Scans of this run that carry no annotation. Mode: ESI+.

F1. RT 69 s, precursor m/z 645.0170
# INTENSE [over 50%]
645.012
# MODERATE [15 to 50%]
266.112 331.960 421.894 448.929 498.048 518.014 641.476
# FAINT [up to 15%]
473.749 582.713

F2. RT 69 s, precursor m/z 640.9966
# INTENSE [over 50%]
269.937 399.707 449.715 499.382 541.030 544.834 587.805 602.035 603.015 605.311
# MODERATE [15 to 50%]
329.170 435.978

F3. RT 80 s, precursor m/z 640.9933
# INTENSE [over 50%]
602.023 641.000
# MODERATE [15 to 50%]
194.958 245.950 254.930 258.925 321.190 332.775 333.939 348.884 352.945 356.319 365.956 431.417 439.755 458.118 460.760 527.327

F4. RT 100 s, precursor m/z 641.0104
# INTENSE [over 50%]
193.203 244.948 394.868 437.977 447.901 526.111 528.443 543.014 549.532 558.658 581.763 602.006 613.846
# MODERATE [15 to 50%]
269.934 478.002 540.464 547.662 560.669 603.029 620.706 638.887

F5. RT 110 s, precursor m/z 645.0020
# INTENSE [over 50%]
284.998 328.903 331.954 530.882 540.008 541.757 559.644 577.964 595.918 603.029
# MODERATE [15 to 50%]
205.920 287.912 384.968 632.633

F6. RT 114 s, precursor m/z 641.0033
# INTENSE [over 50%]
325.113 330.879 334.218 528.542 530.895 541.151 637.967
# MODERATE [15 to 50%]
183.949 451.889 458.007 520.765 553.110 564.659 602.018

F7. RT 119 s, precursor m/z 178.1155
# INTENSE [over 50%]
91.054 118.950 119.047 153.982 172.951
# MODERATE [15 to 50%]
102.969 114.970 134.957

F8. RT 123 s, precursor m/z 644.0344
# INTENSE [over 50%]
255.169 413.010 469.468 582.009 602.025 640.995 641.516
# MODERATE [15 to 50%]
185.947 186.960 300.939 343.926 347.977 436.261 482.055 512.840 516.979 529.745 540.729 603.026 621.402 621.976 637.969

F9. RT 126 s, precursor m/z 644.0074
# INTENSE [over 50%]
644.009
# FAINT [up to 15%]
168.147 212.915 250.932 291.203 334.875 351.397 371.965 453.824 467.795 497.827 509.800 515.296 519.941 585.758 588.717 602.029 604.773 617.960 640.990 641.027

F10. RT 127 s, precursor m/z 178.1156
# INTENSE [over 50%]
119.048
# MODERATE [15 to 50%]
117.952 120.051 153.957
# FAINT [up to 15%]
112.989 128.947

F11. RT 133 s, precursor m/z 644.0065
# INTENSE [over 50%]
644.008
# FAINT [up to 15%]
148.964 374.700 457.079 491.404 513.992 536.881 557.832 587.907 602.028 605.989 619.029 642.010 642.259

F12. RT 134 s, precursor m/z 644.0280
# INTENSE [over 50%]
331.958 353.954 480.994 552.090 583.815 618.779 641.007
# MODERATE [15 to 50%]
245.931 501.737 518.004 555.868 562.008 622.965 641.234

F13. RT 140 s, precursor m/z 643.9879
# INTENSE [over 50%]
626.885 640.998
# MODERATE [15 to 50%]
251.081 286.750 300.914 328.968 335.173 354.884 427.904 429.332 461.026 477.072 499.990 505.062 542.012 553.040 602.023 603.031 603.999 615.779 618.709 625.154

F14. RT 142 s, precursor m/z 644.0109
# INTENSE [over 50%]
644.017
# MODERATE [15 to 50%]
641.011
# FAINT [up to 15%]
177.956 230.075 265.940 283.886 296.880 352.941 367.955 391.782 416.857 462.757 470.004 477.984 496.837 545.460 550.876 594.844 602.016 608.164 610.500 640.949

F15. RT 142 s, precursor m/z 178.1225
# INTENSE [over 50%]
178.124
# MODERATE [15 to 50%]
119.047
# FAINT [up to 15%]
114.969 138.830 145.993 167.019

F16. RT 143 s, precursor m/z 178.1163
# INTENSE [over 50%]
119.047
# MODERATE [15 to 50%]
85.964 91.056 98.979 116.003 117.934 143.974 144.034 155.969 175.031

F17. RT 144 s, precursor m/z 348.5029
# INTENSE [over 50%]
195.047 218.957 289.021 323.799 344.291

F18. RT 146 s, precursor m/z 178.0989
# INTENSE [over 50%]
91.055 119.048
# MODERATE [15 to 50%]
85.029 131.002 142.045 149.005 154.940 158.000 159.009

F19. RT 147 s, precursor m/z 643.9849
# INTENSE [over 50%]
253.109 346.834 499.751 602.031 603.032 641.009
# MODERATE [15 to 50%]
167.997 168.977 229.985 321.202 359.004 458.740 506.458 539.022 539.994 584.153 641.504

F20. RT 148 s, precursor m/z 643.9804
# INTENSE [over 50%]
641.001
# MODERATE [15 to 50%]
211.973 223.079 268.933 353.960 484.828 541.017 570.791 602.026 622.045 641.492 642.004
# FAINT [up to 15%]
220.101 340.217 387.954 389.033 394.953 436.984 476.983 546.854 561.915 574.644

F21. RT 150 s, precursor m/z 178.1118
# INTENSE [over 50%]
99.046 119.047 162.975
# MODERATE [15 to 50%]
118.919 120.051 135.944 150.009 159.007 167.011

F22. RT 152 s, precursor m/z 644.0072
# INTENSE [over 50%]
644.011
# MODERATE [15 to 50%]
602.031 641.014
# FAINT [up to 15%]
125.028 129.071 297.807 298.911 300.846 355.182 385.946 402.238 456.726 488.766 493.569 495.775 495.897 512.156 524.911 540.004 547.800 562.013 589.028

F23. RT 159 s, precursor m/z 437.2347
# INTENSE [over 50%]
437.231
# FAINT [up to 15%]
203.094 212.953 269.911 280.841 288.866 335.161 337.849 354.910 367.113 375.824 388.945 397.393 397.960 400.894 401.796 411.008 412.953 414.889 414.968 417.247 432.089

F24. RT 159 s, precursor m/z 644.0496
# INTENSE [over 50%]
641.014
# MODERATE [15 to 50%]
186.966 326.900 359.864 378.102 389.002 411.829 416.841 455.996 485.862 518.994 522.185 529.196 551.336 588.957 616.636 622.058 626.163 631.995 632.340 641.492 642.178

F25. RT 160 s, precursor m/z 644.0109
# INTENSE [over 50%]
644.014
# FAINT [up to 15%]
123.081 142.076 212.942 266.927 301.009 320.899 332.965 337.057 462.965 465.474 475.987 526.300 534.738 546.982 593.475 598.016 602.025 603.166 610.065 641.008 642.021

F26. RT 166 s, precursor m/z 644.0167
# INTENSE [over 50%]
541.998 602.012 641.001
# MODERATE [15 to 50%]
121.067 184.970 258.957 293.059 322.981 347.381 381.132 430.974 433.078 437.018 452.785 465.938 501.998 535.000 588.145 603.041 625.957 641.183 641.703

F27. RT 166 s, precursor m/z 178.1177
# INTENSE [over 50%]
91.052 119.050
# MODERATE [15 to 50%]
75.025 112.972 137.089 140.954

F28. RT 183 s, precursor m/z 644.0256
# INTENSE [over 50%]
290.989 382.332 429.936 602.031 605.892 641.004 641.293 642.282
# MODERATE [15 to 50%]
134.104 235.003 250.972 267.028 309.223 388.454 419.246 524.864 562.009 570.493 581.114 581.941 641.470 642.477

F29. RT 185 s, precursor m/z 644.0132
# INTENSE [over 50%]
644.012
# MODERATE [15 to 50%]
641.014
# FAINT [up to 15%]
232.936 242.115 261.062 282.979 324.995 327.960 345.823 346.879 357.227 374.948 397.093 413.309 476.494 488.735 501.414 532.950 570.560 577.383 578.219 595.088

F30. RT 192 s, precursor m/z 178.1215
# INTENSE [over 50%]
178.120
# FAINT [up to 15%]
119.048 131.080 132.958 136.931 153.956 155.974 164.988

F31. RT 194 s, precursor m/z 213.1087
# INTENSE [over 50%]
213.109
# FAINT [up to 15%]
106.038 109.102 129.934 131.929 154.941 183.910 186.912 197.119

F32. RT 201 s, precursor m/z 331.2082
# INTENSE [over 50%]
331.210
# FAINT [up to 15%]
84.959 86.096 132.971 135.115 140.065 149.134 165.067 188.033 223.013 227.207 242.017 252.888 253.044 256.008 265.081 295.987 305.865 307.206 309.920 310.017 329.191

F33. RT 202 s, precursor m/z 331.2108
# INTENSE [over 50%]
331.210
# MODERATE [15 to 50%]
329.191
# FAINT [up to 15%]
107.089 113.037 133.993 156.973 162.971 227.049 227.207 242.980 256.051 265.156 280.002 293.029 294.997 311.166 326.116

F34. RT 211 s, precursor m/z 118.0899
# INTENSE [over 50%]
118.086
# FAINT [up to 15%]
82.005 91.053

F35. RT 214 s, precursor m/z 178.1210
# INTENSE [over 50%]
178.122
# MODERATE [15 to 50%]
131.001
# FAINT [up to 15%]
119.054 156.991 159.010 176.042

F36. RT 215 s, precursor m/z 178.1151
# INTENSE [over 50%]
119.050 131.025 168.051
# MODERATE [15 to 50%]
157.114 164.986 167.017

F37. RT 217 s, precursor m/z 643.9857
# INTENSE [over 50%]
81.032 200.023 226.950 263.063 277.030 301.111 313.094 331.226 336.888 343.191 381.203 401.917 431.785 482.815 521.995 525.720 602.076 641.606
# MODERATE [15 to 50%]
135.001 416.999 558.011 572.974

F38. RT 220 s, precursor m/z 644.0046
# INTENSE [over 50%]
644.008
# FAINT [up to 15%]
116.002 170.897 210.819 226.989 227.030 276.906 290.022 449.835 451.941 455.185 481.164 485.995 515.982 539.333 542.693 553.009 580.032 602.108 617.982 620.487 640.998

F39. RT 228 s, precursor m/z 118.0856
# INTENSE [over 50%]
118.086
# FAINT [up to 15%]
116.974 117.002 117.071 118.057

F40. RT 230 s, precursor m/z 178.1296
# INTENSE [over 50%]
91.058 137.092 149.089 155.971
# MODERATE [15 to 50%]
93.014 119.048 124.991

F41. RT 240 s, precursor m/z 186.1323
# INTENSE [over 50%]
163.117
# MODERATE [15 to 50%]
181.123 186.130
# FAINT [up to 15%]
93.035 102.981 120.982 121.065 122.042 127.093 128.934 145.099 145.928 146.109 163.941 164.117 177.014 179.954 180.024 182.116

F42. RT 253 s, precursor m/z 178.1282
# INTENSE [over 50%]
97.990 119.029 119.049 153.981 159.009 164.033 172.951 173.052
# MODERATE [15 to 50%]
145.989

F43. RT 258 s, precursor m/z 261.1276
# INTENSE [over 50%]
261.130
# FAINT [up to 15%]
123.043 175.038 177.013 196.957 201.079 209.001 217.122 225.951 230.981 251.036 251.061

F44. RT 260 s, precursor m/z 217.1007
# INTENSE [over 50%]
134.885 151.941 152.977 175.125 177.017 194.939 198.080
# MODERATE [15 to 50%]
74.932 109.096 139.108 147.031 151.981 153.934 194.983 197.114

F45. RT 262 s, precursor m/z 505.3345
# INTENSE [over 50%]
505.337
# FAINT [up to 15%]
156.990 215.055 248.987 287.080 354.013 385.942 386.959 409.095 416.970 427.034 430.984 436.962 462.756 463.074 464.938 465.998 469.358 492.696

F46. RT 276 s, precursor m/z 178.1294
# INTENSE [over 50%]
91.054 119.050 122.977 136.087
# MODERATE [15 to 50%]
149.006 172.952

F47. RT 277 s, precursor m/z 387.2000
# INTENSE [over 50%]
387.198
# FAINT [up to 15%]
137.132 165.087 167.106 192.040 217.976 240.112 247.933 290.152 301.069 314.929 317.049 320.252 327.217 330.094 341.198 342.192 361.856 368.332 371.968

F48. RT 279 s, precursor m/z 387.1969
# INTENSE [over 50%]
387.198
# FAINT [up to 15%]
79.053 131.067 184.051 224.967 236.008 265.135 341.205 371.230 385.134

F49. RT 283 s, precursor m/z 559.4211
# INTENSE [over 50%]
117.090 175.133 233.176 541.401
# MODERATE [15 to 50%]
97.066 99.080 113.096 138.143 234.991 235.182 277.089 292.221 300.687 307.009 310.232 327.940 352.998 388.882 389.850 475.077 515.015 555.051

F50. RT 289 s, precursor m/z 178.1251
# INTENSE [over 50%]
178.122
# FAINT [up to 15%]
91.053 119.049 123.963 128.882 137.107 153.938 159.018

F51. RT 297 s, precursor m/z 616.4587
# INTENSE [over 50%]
164.961 212.918 233.176 243.939 245.937 246.921 247.930 265.948 267.941 269.935 285.951 349.962 393.970 413.978 475.988 540.002 558.010 616.467
# MODERATE [15 to 50%]
254.926 289.942 290.928 351.957

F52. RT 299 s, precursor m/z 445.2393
# INTENSE [over 50%]
445.236
# FAINT [up to 15%]
169.100 180.027 191.179 214.911 230.950 272.067 301.023 334.106 341.200 352.140 382.890 384.987 387.231 399.210 399.239 401.159 405.133 421.225 435.158 436.200

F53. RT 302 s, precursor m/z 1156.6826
# INTENSE [over 50%]
1156.691
# MODERATE [15 to 50%]
187.145 425.236 443.250 669.420 752.461 945.528
# FAINT [up to 15%]
184.170 187.104 212.162 232.092 311.064 407.229 538.302 541.286 556.331 640.368 825.966 858.485 860.503 960.347 1154.755

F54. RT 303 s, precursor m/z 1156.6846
# INTENSE [over 50%]
1156.679
# MODERATE [15 to 50%]
184.167 541.292 669.401 670.422
# FAINT [up to 15%]
204.099 240.101 300.161 328.227 345.173 354.195 370.168 397.255 424.291 425.237 470.269 538.318 601.356 602.352 858.473 945.523 946.552

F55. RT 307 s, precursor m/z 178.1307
# INTENSE [over 50%]
119.048 121.067 134.013 141.068 159.016
# MODERATE [15 to 50%]
167.020

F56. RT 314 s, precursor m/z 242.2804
# INTENSE [over 50%]
185.086 193.042 210.948
# MODERATE [15 to 50%]
81.073 219.089

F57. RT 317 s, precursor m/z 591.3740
# INTENSE [over 50%]
591.376
# FAINT [up to 15%]
153.054 188.093 195.014 229.019 268.228 303.061 331.211 358.767 422.802 435.208 437.261 477.972 501.191 525.991 542.748 545.944 570.224 573.506 588.415 589.414 589.604

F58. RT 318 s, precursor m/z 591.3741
# INTENSE [over 50%]
591.369
# FAINT [up to 15%]
117.089 118.916 205.116 227.106 272.138 293.168 308.976 315.192 331.040 401.126 424.277 446.272 455.006 515.137 520.072 526.027 545.379 546.396 556.193 570.103 570.952

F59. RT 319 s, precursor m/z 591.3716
# INTENSE [over 50%]
591.373
# FAINT [up to 15%]
80.950 87.045 147.987 149.093 249.151 311.123 362.944 364.441 403.111 478.934 487.215 487.313 505.322 509.124 539.250 545.373 546.372 550.698 557.132 589.385

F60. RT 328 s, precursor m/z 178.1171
# INTENSE [over 50%]
74.933 91.055 109.064 128.954 131.085 135.116 154.946

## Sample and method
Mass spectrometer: maXis
Study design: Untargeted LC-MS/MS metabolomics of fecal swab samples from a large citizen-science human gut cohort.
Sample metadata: run type: blank
Study: AmericanGut3K dataset
Keywords: Fecal
